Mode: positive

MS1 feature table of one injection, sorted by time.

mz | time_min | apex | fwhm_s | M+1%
967.567 | 13.58 | 9.1e0 | 4 | -
161.971 | 13.58 | 8.1e0 | 5 | -
140.996 | 13.59 | 3.9e1 | 9 | -
473.267 | 13.59 | 1.8e1 | 6 | -
541.185 | 13.60 | 3.8e1 | 16 | 29
145.955 | 13.60 | 2.4e1 | 7 | -
543.171 | 13.60 | 1.1e1 | 3 | -
540.193 | 13.61 | 3.3e1 | 2 | -
186.975 | 13.61 | 2.9e1 | 4 | -
300.983 | 13.61 | 1.8e1 | 4 | -
256.916 | 13.61 | 1.1e1 | 6 | -
531.376 | 13.61 | 7.1e0 | 4 | -
111.521 | 13.62 | 5.1e1 | 8 | -
223.985 | 13.62 | 2.2e1 | 8 | -
289.608 | 13.62 | 6.1e0 | 3 | -
102.508 | 13.63 | 6.1e0 | 8 | -
491.267 | 13.64 | 2.3e1 | 5 | -
302.980 | 13.66 | 5.1e1 | 17 | -
270.097 | 13.66 | 4.9e1 | 6 | 37
304.973 | 13.67 | 2.0e1 | 9 | -
291.612 | 13.67 | 1.6e1 | 6 | -
639.116 | 13.67 | 1.6e1 | 6 | -
100.014 | 13.67 | 1.3e1 | 5 | -
263.234 | 13.67 | 7.1e0 | 4 | -
100.011 | 13.67 | 1.7e1 | 12 | -
142.991 | 13.67 | 1.7e1 | 4 | -
144.985 | 13.67 | 1.4e1 | 5 | -
101.512 | 13.67 | 1.1e1 | 6 | -
178.990 | 13.67 | 1.1e1 | 8 | -
466.258 | 13.68 | 3.6e1 | 5 | -
448.249 | 13.68 | 2.6e1 | 6 | -
245.881 | 13.68 | 1.1e1 | 5 | -
443.338 | 13.69 | 1.4e1 | 5 | -
128.953 | 13.69 | 1.4e1 | 6 | -
117.958 | 13.69 | 1.3e1 | 6 | -
141.987 | 13.70 | 3.8e1 | 3 | -
110.017 | 13.70 | 2.1e1 | 8 | -
113.962 | 13.70 | 2.1e1 | 6 | -
965.526 | 13.70 | 1.9e1 | 4 | -
183.965 | 13.72 | 7.5e0 | 3 | -
290.604 | 13.73 | 1.8e1 | 6 | -
145.954 | 13.73 | 1.8e1 | 4 | -
531.388 | 13.74 | 8.1e0 | 4 | -
241.887 | 13.75 | 2.3e1 | 12 | -
284.912 | 13.75 | 1.8e1 | 4 | -
114.013 | 13.75 | 9.0e0 | 3 | -
377.328 | 13.75 | 6.1e0 | 7 | -
528.415 | 13.77 | 6.1e0 | 4 | -
186.980 | 13.78 | 3.6e1 | 8 | -
394.339 | 13.78 | 7.1e0 | 5 | -
158.962 | 13.78 | 1.8e1 | 5 | -
156.989 | 13.78 | 1.4e1 | 7 | -
165.986 | 13.79 | 2.3e1 | 12 | -
834.600 | 13.79 | 1.7e1 | 5 | -
839.560 | 13.79 | 1.4e1 | 7 | -
101.009 | 13.79 | 1.3e1 | 4 | -
114.017 | 13.79 | 1.0e1 | 3 | -
111.970 | 13.79 | 9.6e0 | 3 | -
167.981 | 13.79 | 9.1e0 | 4 | -
524.367 | 13.81 | 1.6e1 | 5 | -
117.959 | 13.81 | 1.2e1 | 6 | -
363.310 | 13.82 | 7.1e0 | 4 | -
100.958 | 13.83 | 7.3e0 | 3 | -
115.965 | 13.83 | 3.6e1 | 34 | -
137.969 | 13.83 | 1.2e1 | 3 | -
224.993 | 13.83 | 8.1e0 | 4 | -
128.948 | 13.84 | 6.1e0 | 4 | -
862.636 | 13.84 | 6.1e0 | 4 | -
110.018 | 13.85 | 3.0e1 | 37 | -
101.069 | 13.86 | 1.6e1 | 7 | -
614.488 | 13.86 | 7.1e0 | 5 | -
340.356 | 13.87 | 3.7e1 | 17 | -
142.993 | 13.87 | 1.5e1 | 4 | -
286.908 | 13.87 | 1.3e1 | 4 | -
377.325 | 13.87 | 6.1e0 | 4 | -
429.316 | 13.88 | 1.1e1 | 4 | -
101.505 | 13.88 | 7.1e0 | 4 | -
293.896 | 13.88 | 6.1e0 | 4 | -
438.374 | 13.89 | 1.3e1 | 3 | -
153.980 | 13.89 | 7.1e0 | 4 | -
407.338 | 13.89 | 1.0e1 | 3 | -
183.966 | 13.89 | 7.1e0 | 5 | -
141.955 | 13.90 | 1.7e1 | 6 | -
429.311 | 13.92 | 1.3e1 | 3 | -
364.334 | 13.92 | 8.1e0 | 5 | -
363.314 | 13.92 | 7.1e0 | 5 | -
658.515 | 13.93 | 1.5e1 | 4 | -
101.008 | 13.93 | 1.1e1 | 10 | -
154.964 | 13.93 | 1.0e1 | 4 | -
570.441 | 13.93 | 1.0e1 | 4 | -
311.258 | 13.94 | 1.5e1 | 3 | -
242.881 | 13.94 | 6.1e0 | 6 | -
186.981 | 13.95 | 3.8e1 | 6 | -
101.074 | 13.95 | 1.7e1 | 4 | -
137.964 | 13.95 | 1.5e1 | 5 | -
128.946 | 13.96 | 7.1e0 | 4 | -
751.530 | 13.97 | 6.1e0 | 4 | -
115.967 | 13.98 | 2.9e1 | 9 | -
138.979 | 13.98 | 1.1e1 | 8 | -
161.970 | 13.98 | 6.1e0 | 6 | -
144.989 | 13.99 | 1.0e1 | 6 | -
538.523 | 13.99 | 7.1e0 | 3 | -
113.963 | 14.00 | 2.1e1 | 11 | -
468.392 | 14.00 | 7.5e0 | 3 | -
153.965 | 14.01 | 7.1e0 | 4 | -
156.993 | 14.02 | 1.3e1 | 6 | -
141.988 | 14.03 | 4.6e1 | 6 | -
182.964 | 14.03 | 3.8e1 | 18 | -
101.509 | 14.03 | 1.2e1 | 10 | -
796.536 | 14.03 | 8.1e0 | 8 | -
617.426 | 14.03 | 7.1e0 | 5 | -
614.470 | 14.04 | 1.6e1 | 4 | -
102.126 | 14.04 | 7.1e0 | 4 | -
101.070 | 14.05 | 1.8e1 | 3 | -
839.563 | 14.05 | 1.4e1 | 3 | -
145.958 | 14.05 | 3.1e1 | 4 | -
834.592 | 14.05 | 9.1e0 | 3 | -
141.960 | 14.06 | 3.0e1 | 5 | -
115.963 | 14.06 | 2.9e1 | 7 | -
100.011 | 14.06 | 2.4e1 | 17 | -
154.990 | 14.06 | 1.0e1 | 6 | -
608.607 | 14.06 | 6.1e0 | 7 | -
140.999 | 14.07 | 3.7e1 | 10 | -
790.577 | 14.08 | 1.2e1 | 7 | -
113.016 | 14.09 | 4.4e1 | 28 | -
182.183 | 14.10 | 7.1e0 | 5 | -
554.439 | 14.10 | 6.1e0 | 5 | -
145.954 | 14.10 | 2.2e1 | 7 | -
243.884 | 14.12 | 5.2e1 | 8 | -
114.017 | 14.12 | 1.4e1 | 5 | -
144.983 | 14.12 | 1.2e1 | 4 | -
115.967 | 14.13 | 2.6e1 | 11 | -
241.888 | 14.16 | 2.4e1 | 8 | -
335.154 | 14.16 | 2.1e1 | 4 | -
101.507 | 14.16 | 1.2e1 | 21 | -
115.963 | 14.17 | 2.4e1 | 7 | -
100.966 | 14.17 | 7.9e0 | 5 | -
165.987 | 14.19 | 1.8e1 | 4 | -
284.913 | 14.20 | 2.5e1 | 5 | -
101.073 | 14.20 | 2.2e1 | 9 | -
443.333 | 14.20 | 1.3e1 | 6 | -
141.961 | 14.21 | 2.8e1 | 3 | -
497.311 | 14.21 | 2.0e1 | 5 | -
113.962 | 14.21 | 1.4e1 | 2 | -
614.464 | 14.21 | 1.0e1 | 3 | -
161.974 | 14.21 | 6.1e0 | 5 | -
137.965 | 14.22 | 1.2e1 | 3 | -
352.316 | 14.22 | 1.1e1 | 5 | -
125.973 | 14.22 | 7.1e0 | 5 | -
733.449 | 14.23 | 3.3e1 | 4 | -
384.197 | 14.23 | 2.5e1 | 5 | -
158.970 | 14.24 | 2.0e1 | 6 | -
183.965 | 14.24 | 9.1e0 | 3 | -
663.471 | 14.25 | 1.1e1 | 5 | -
478.439 | 14.25 | 8.1e0 | 7 | -
549.413 | 14.26 | 2.8e1 | 6 | -
241.883 | 14.26 | 2.2e1 | 3 | -
498.313 | 14.26 | 1.1e1 | 6 | -
693.459 | 14.26 | 9.1e0 | 7 | -
114.019 | 14.26 | 8.3e0 | 6 | -
548.554 | 14.26 | 8.1e0 | 3 | -
497.316 | 14.27 | 2.8e1 | 4 | -
284.913 | 14.27 | 2.4e1 | 7 | -
165.990 | 14.27 | 2.0e1 | 5 | -
337.273 | 14.27 | 1.6e1 | 6 | -
100.961 | 14.27 | 1.0e1 | 8 | -
160.988 | 14.27 | 7.1e0 | 5 | -
384.191 | 14.27 | 3.6e1 | 7 | -
223.990 | 14.27 | 2.5e1 | 6 | -
813.393 | 14.27 | 1.0e1 | 4 | -
102.508 | 14.27 | 7.1e0 | 5 | -
101.071 | 14.28 | 1.7e1 | 7 | -
137.966 | 14.28 | 1.0e1 | 2 | -
589.532 | 14.28 | 7.1e0 | 3 | -
746.552 | 14.29 | 7.1e0 | 4 | -
712.462 | 14.30 | 2.5e1 | 3 | -
144.982 | 14.30 | 1.9e1 | 15 | -
433.235 | 14.30 | 1.6e1 | 7 | -
614.481 | 14.30 | 1.4e1 | 4 | -
182.962 | 14.31 | 4.0e1 | 3 | -
599.408 | 14.31 | 2.5e1 | 7 | -
632.623 | 14.31 | 7.1e0 | 8 | -
618.585 | 14.31 | 6.3e0 | 4 | -
140.997 | 14.32 | 3.5e1 | 4 | -
664.654 | 14.32 | 9.1e0 | 6 | -
634.417 | 14.32 | 2.2e1 | 4 | -
313.904 | 14.32 | 1.0e1 | 3 | -
102.124 | 14.32 | 9.5e0 | 8 | -
617.408 | 14.33 | 2.6e1 | 5 | -
115.964 | 14.34 | 2.7e1 | 6 | -
182.189 | 14.34 | 1.2e1 | 4 | -
415.254 | 14.34 | 7.1e0 | 6 | -
504.460 | 14.34 | 7.1e0 | 4 | -
271.093 | 14.35 | 2.5e1 | 5 | -
165.986 | 14.35 | 1.5e1 | 3 | -
588.525 | 14.35 | 1.0e1 | 5 | -
140.992 | 14.36 | 4.5e1 | 3 | -
158.968 | 14.36 | 1.7e1 | 7 | -
101.010 | 14.36 | 1.2e1 | 6 | -
508.489 | 14.36 | 8.1e0 | 4 | -
